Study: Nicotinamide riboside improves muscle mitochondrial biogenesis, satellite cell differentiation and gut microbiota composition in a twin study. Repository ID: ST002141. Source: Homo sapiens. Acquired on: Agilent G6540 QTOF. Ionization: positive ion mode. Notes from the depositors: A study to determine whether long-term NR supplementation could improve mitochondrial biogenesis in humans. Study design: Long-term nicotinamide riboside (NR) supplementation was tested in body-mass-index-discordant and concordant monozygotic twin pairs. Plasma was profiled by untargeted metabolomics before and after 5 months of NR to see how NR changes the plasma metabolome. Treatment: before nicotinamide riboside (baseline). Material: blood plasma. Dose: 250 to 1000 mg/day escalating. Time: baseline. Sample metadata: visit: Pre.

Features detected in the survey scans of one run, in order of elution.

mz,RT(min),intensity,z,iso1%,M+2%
90.935,11.61,9.6e2,-,-,-
394.165,11.61,7.9e2,-,-,-
200.165,11.61,5.8e2,-,-,-
107.070,11.61,5.1e2,-,-,-
149.070,11.61,4.4e2,-,-,-
344.230,11.61,4.1e2,-,-,-
306.282,11.61,4.1e2,-,-,-
157.170,11.62,8.2e2,-,-,-
392.290,11.62,6.6e2,-,-,-
147.055,11.62,4.8e2,-,-,-
365.346,11.63,7.5e2,-,-,-
659.512,11.63,6.7e2,-,-,-
354.336,11.63,6.6e2,-,-,-
566.570,11.63,5.4e2,-,-,-
341.135,11.63,4.7e2,-,-,-
326.305,11.63,4.0e2,-,-,-
133.103,11.63,4.0e2,-,-,-
337.323,11.64,7.5e2,-,-,-
209.164,11.64,7.3e2,-,-,-
280.238,11.64,6.7e2,-,-,-
126.110,11.64,6.0e2,-,-,-
283.174,11.64,5.6e2,-,-,-
181.169,11.64,5.1e2,-,-,-
171.149,11.64,5.1e2,-,-,-
572.456,11.64,4.4e2,-,-,-
225.191,11.64,3.9e2,-,-,-
172.095,11.64,3.9e2,-,-,-
629.494,11.64,3.9e2,-,-,-
924.014,11.64,3.9e2,-,-,-
453.398,11.65,1.1e3,-,-,-
396.353,11.65,5.4e2,-,-,-
172.169,11.65,5.3e2,-,-,-
182.985,11.65,4.7e2,-,-,-
169.131,11.65,4.4e2,-,-,-
172.133,11.65,4.3e2,-,-,-
746.562,11.66,4.0e2,-,-,-
199.179,11.67,4.9e2,-,-,-
289.295,11.67,4.3e2,-,-,-
72.044,11.68,8.9e2,-,-,-
133.078,11.68,5.9e2,-,-,-
